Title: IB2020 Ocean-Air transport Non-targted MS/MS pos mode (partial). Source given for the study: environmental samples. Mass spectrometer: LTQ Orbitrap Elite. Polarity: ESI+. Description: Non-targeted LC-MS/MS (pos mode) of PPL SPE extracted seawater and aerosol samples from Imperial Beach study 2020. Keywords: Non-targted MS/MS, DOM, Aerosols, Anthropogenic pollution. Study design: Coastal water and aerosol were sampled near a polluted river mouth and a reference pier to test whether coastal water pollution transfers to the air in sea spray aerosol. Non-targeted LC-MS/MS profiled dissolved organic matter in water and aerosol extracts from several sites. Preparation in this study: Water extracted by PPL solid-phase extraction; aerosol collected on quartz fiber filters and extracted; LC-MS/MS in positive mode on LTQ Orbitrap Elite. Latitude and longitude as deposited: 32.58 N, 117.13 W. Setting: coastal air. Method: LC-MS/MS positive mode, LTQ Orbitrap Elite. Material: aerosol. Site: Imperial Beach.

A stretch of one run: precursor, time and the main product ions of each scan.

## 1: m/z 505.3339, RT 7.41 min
504.322, 36; 505.332, 100

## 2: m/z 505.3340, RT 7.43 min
504.321, 51; 505.332, 100

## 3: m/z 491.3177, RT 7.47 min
490.343, 17; 491.317, 100

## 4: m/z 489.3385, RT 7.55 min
95.086, 1; 109.101, 1; 173.133, 1; 189.164, 1; 233.154, 1;
407.299, 1; 471.302, 1; 489.343, 100

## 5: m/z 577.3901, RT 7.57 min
117.090, 1; 287.146, 1; 505.337, 1; 559.380, 1; 560.370, 1;
577.397, 100

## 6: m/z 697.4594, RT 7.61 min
604.069, 1; 697.458, 100

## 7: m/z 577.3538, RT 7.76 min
229.104, 1; 287.146, 2; 345.187, 2; 346.188, 1; 371.238, 1;
403.229, 1; 461.267, 1; 505.333, 23; 506.336, 9; 507.339, 1;
561.359, 1; 577.348, 100

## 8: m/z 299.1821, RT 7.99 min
81.069, 1; 95.085, 2; 109.101, 2; 123.115, 1; 135.116, 1;
171.115, 1; 174.071, 2; 189.162, 1; 203.091, 1; 221.094, 2;
239.142, 1; 253.157, 1; 253.193, 1; 271.206, 1; 281.153, 2;
281.190, 2; 281.225, 1; 299.181, 100

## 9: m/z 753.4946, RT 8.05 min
753.494, 100; 753.612, 3; 753.662, 3

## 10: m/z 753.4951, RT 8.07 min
753.495, 100

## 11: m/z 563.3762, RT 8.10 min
562.363, 47; 563.373, 100

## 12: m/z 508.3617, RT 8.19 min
490.044, 57; 491.047, 5; 508.361, 100

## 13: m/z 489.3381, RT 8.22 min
95.085, 32; 109.100, 36; 123.117, 30; 149.132, 26; 295.188, 34;
407.293, 33; 453.285, 100; 471.305, 92

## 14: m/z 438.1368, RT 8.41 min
233.074, 5; 235.078, 9; 248.085, 3; 274.112, 3; 275.120, 5;
327.045, 4; 335.170, 4; 336.162, 7; 354.069, 3; 392.105, 11;
397.110, 9; 410.116, 42; 411.118, 8; 415.122, 100; 416.123, 28;
433.133, 64; 434.131, 31; 438.138, 18

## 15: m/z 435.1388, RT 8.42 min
63.926, 9; 80.969, 10; 91.983, 9; 169.204, 9; 172.854, 11;
201.762, 10; 208.989, 10; 210.147, 9; 229.031, 54; 240.741, 10;
271.078, 38; 295.125, 11; 338.305, 25; 394.115, 13; 407.118, 90;
412.123, 100; 430.135, 91; 431.996, 14

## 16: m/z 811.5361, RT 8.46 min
811.536, 100

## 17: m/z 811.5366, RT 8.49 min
811.535, 100; 811.665, 4

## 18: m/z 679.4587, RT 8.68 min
679.458, 100

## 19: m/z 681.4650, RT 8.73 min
680.462, 66; 681.464, 100

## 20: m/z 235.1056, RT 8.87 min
111.053, 23; 151.039, 58; 152.042, 3; 235.105, 100

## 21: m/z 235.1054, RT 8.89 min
111.053, 18; 151.039, 46; 152.042, 1; 235.106, 100

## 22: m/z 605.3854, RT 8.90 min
605.385, 100

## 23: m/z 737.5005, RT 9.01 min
737.500, 100; 737.612, 3; 737.663, 3

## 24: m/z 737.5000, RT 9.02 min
737.500, 100

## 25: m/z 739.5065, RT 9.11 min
56.007, 1; 100.063, 1; 110.861, 1; 155.106, 1; 159.951, 1;
214.769, 1; 239.151, 1; 278.304, 1; 293.130, 1; 310.807, 1;
335.350, 1; 408.498, 1; 433.086, 1; 524.825, 1; 739.506, 100

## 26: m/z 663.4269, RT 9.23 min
663.427, 100

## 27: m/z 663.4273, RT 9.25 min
663.427, 100

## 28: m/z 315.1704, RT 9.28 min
114.961, 5; 115.967, 2; 116.974, 1; 153.102, 5; 154.108, 50;
155.112, 4; 170.085, 92; 171.089, 7; 181.087, 2; 186.165, 4;
283.114, 2; 315.171, 100

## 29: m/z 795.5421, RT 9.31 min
795.542, 100; 795.669, 4; 795.724, 3

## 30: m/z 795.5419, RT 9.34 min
795.542, 100; 795.668, 4; 795.724, 3

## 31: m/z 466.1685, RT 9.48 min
61.958, 79; 77.905, 87; 84.910, 80; 93.071, 83; 94.859, 77;
177.130, 86; 178.830, 79; 197.231, 95; 229.170, 96; 239.727, 100;
364.813, 81; 378.040, 91; 385.455, 85; 393.174, 93

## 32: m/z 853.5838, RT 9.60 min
853.583, 100; 853.722, 4; 853.787, 4

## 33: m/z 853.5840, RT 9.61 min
853.583, 100

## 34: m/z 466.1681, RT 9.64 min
205.041, 4; 219.056, 4; 298.007, 5; 299.013, 4; 303.152, 4;
358.064, 4; 372.078, 10; 382.094, 8; 384.111, 3; 396.100, 11;
400.110, 3; 402.124, 5; 420.136, 24; 438.147, 100; 443.152, 10;
461.164, 7

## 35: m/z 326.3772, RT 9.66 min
325.095, 2; 326.011, 5; 326.108, 20; 326.377, 100

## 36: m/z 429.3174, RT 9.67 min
429.281, 22; 429.322, 100

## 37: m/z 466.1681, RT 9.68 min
89.059, 6; 205.041, 6; 219.057, 5; 298.007, 6; 299.013, 4;
303.152, 6; 323.182, 8; 358.061, 4; 372.079, 12; 382.096, 8;
384.118, 4; 396.100, 11; 402.124, 5; 420.136, 30; 438.147, 100;
443.153, 10; 448.284, 4; 461.163, 10

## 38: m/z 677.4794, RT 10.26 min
677.479, 100

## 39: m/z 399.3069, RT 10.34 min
399.271, 19; 399.309, 100

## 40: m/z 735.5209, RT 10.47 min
735.520, 100

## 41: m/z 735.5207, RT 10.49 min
735.520, 100; 735.631, 3; 735.683, 3

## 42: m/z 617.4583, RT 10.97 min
617.458, 100; 617.583, 3

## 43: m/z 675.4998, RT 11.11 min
675.499, 100; 675.643, 3

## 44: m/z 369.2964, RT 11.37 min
368.424, 11; 369.296, 100; 369.426, 3

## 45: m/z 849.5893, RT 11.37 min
61.934, 1; 230.116, 1; 260.848, 2; 292.839, 1; 357.797, 1;
401.233, 3; 427.470, 2; 439.339, 53; 463.292, 1; 471.235, 2;
472.237, 2; 473.233, 3; 487.213, 2; 709.720, 1; 712.760, 1;
769.633, 100; 847.219, 2; 849.591, 13

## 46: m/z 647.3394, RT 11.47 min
527.390, 4; 528.394, 1; 567.376, 1; 647.340, 100

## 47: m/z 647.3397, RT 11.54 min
527.390, 3; 528.394, 1; 647.339, 100

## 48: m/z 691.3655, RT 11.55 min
571.416, 3; 572.421, 1; 691.365, 100

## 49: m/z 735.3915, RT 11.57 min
615.441, 3; 616.447, 1; 735.392, 100

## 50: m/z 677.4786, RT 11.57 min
677.479, 100; 677.577, 3; 677.624, 3

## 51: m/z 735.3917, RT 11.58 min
615.442, 3; 616.445, 1; 733.544, 1; 735.392, 100

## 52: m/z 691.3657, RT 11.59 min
571.417, 3; 572.421, 1; 689.517, 2; 691.365, 100

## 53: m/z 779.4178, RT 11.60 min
659.466, 2; 660.477, 1; 779.418, 100

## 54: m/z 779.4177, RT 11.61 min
659.469, 2; 660.464, 1; 779.417, 100

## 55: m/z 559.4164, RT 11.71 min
559.299, 12; 559.416, 100

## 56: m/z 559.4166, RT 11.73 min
559.300, 12; 559.417, 100

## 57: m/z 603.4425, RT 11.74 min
483.360, 1; 603.443, 100

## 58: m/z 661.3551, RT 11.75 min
405.219, 1; 489.349, 1; 541.406, 3; 542.408, 1; 661.355, 100

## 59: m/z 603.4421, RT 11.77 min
483.366, 1; 603.443, 100

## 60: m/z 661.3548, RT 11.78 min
489.353, 1; 541.405, 3; 542.412, 1; 661.355, 100

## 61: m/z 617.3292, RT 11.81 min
497.380, 5; 498.382, 1; 537.372, 2; 617.328, 100

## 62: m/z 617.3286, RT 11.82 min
497.381, 5; 498.380, 1; 537.368, 1; 617.329, 100

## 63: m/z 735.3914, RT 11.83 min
70.912, 1; 83.113, 1; 85.030, 1; 196.896, 1; 197.830, 1;
215.260, 1; 225.850, 1; 237.152, 1; 242.772, 1; 262.819, 1;
278.763, 1; 291.941, 1; 468.127, 1; 579.061, 1; 615.441, 3;
629.419, 1; 655.428, 1; 735.385, 100

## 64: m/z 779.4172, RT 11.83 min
66.043, 42; 79.882, 34; 92.017, 37; 196.776, 39; 212.957, 37;
277.742, 35; 303.016, 41; 313.909, 35; 326.969, 36; 351.373, 39;
402.188, 56; 545.008, 37; 579.022, 40; 587.871, 40; 651.484, 43;
659.456, 100; 660.469, 46; 670.519, 37

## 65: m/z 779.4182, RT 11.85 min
65.037, 25; 75.095, 26; 129.041, 25; 150.195, 25; 166.820, 26;
180.950, 27; 229.143, 26; 255.855, 27; 266.739, 25; 339.231, 28;
355.286, 31; 391.739, 25; 401.192, 35; 432.682, 29; 448.341, 27;
455.650, 25; 596.979, 26; 659.466, 100

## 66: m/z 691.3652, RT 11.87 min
100.903, 1; 311.992, 1; 435.233, 1; 519.357, 1; 544.477, 1;
571.415, 3; 572.418, 1; 641.449, 1; 691.358, 100

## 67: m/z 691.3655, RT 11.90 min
177.149, 1; 530.171, 1; 571.416, 2; 572.415, 1; 579.297, 1;
691.358, 100

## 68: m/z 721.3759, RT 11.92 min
63.902, 1; 71.896, 1; 74.945, 1; 149.988, 1; 171.129, 1;
185.021, 1; 187.887, 1; 324.008, 1; 341.264, 2; 397.271, 3;
594.556, 1; 601.422, 3; 721.365, 100

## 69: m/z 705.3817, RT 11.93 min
84.901, 1; 99.967, 1; 169.048, 1; 196.143, 1; 204.858, 1;
238.924, 1; 247.301, 1; 284.744, 1; 343.130, 1; 385.178, 2;
395.753, 1; 473.997, 1; 494.372, 1; 495.308, 1; 512.330, 1;
562.650, 1; 585.432, 3; 705.374, 100

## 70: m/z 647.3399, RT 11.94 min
71.006, 1; 118.985, 1; 317.373, 1; 423.171, 1; 479.233, 6;
480.241, 1; 527.389, 4; 528.390, 1; 535.296, 18; 536.293, 2;
563.046, 1; 591.357, 15; 592.361, 3; 647.339, 100

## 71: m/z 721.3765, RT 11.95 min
58.005, 34; 86.121, 39; 141.863, 42; 144.092, 41; 210.029, 39;
215.953, 41; 305.998, 46; 397.273, 100; 470.406, 42; 601.423, 79;
614.045, 47; 682.108, 44

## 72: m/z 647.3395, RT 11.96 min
62.048, 1; 113.048, 1; 154.072, 1; 213.791, 1; 223.091, 1;
393.909, 1; 405.833, 1; 416.974, 1; 454.282, 1; 479.228, 1;
482.775, 1; 508.106, 1; 527.390, 4; 535.291, 2; 591.358, 1;
647.339, 100

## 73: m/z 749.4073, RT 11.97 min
58.895, 1; 62.904, 1; 80.969, 1; 113.088, 2; 114.891, 1;
154.130, 1; 217.142, 1; 217.810, 1; 341.262, 1; 378.348, 1;
385.177, 4; 386.179, 4; 387.172, 3; 396.803, 1; 476.367, 1;
629.445, 3; 701.372, 1; 749.407, 100

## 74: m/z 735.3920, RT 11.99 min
73.917, 1; 97.878, 1; 126.104, 1; 171.889, 1; 178.224, 1;
185.021, 1; 203.929, 1; 266.074, 1; 286.085, 1; 371.163, 1;
372.045, 1; 434.490, 1; 533.385, 1; 611.668, 1; 615.442, 3;
620.588, 1; 697.581, 1; 735.393, 100
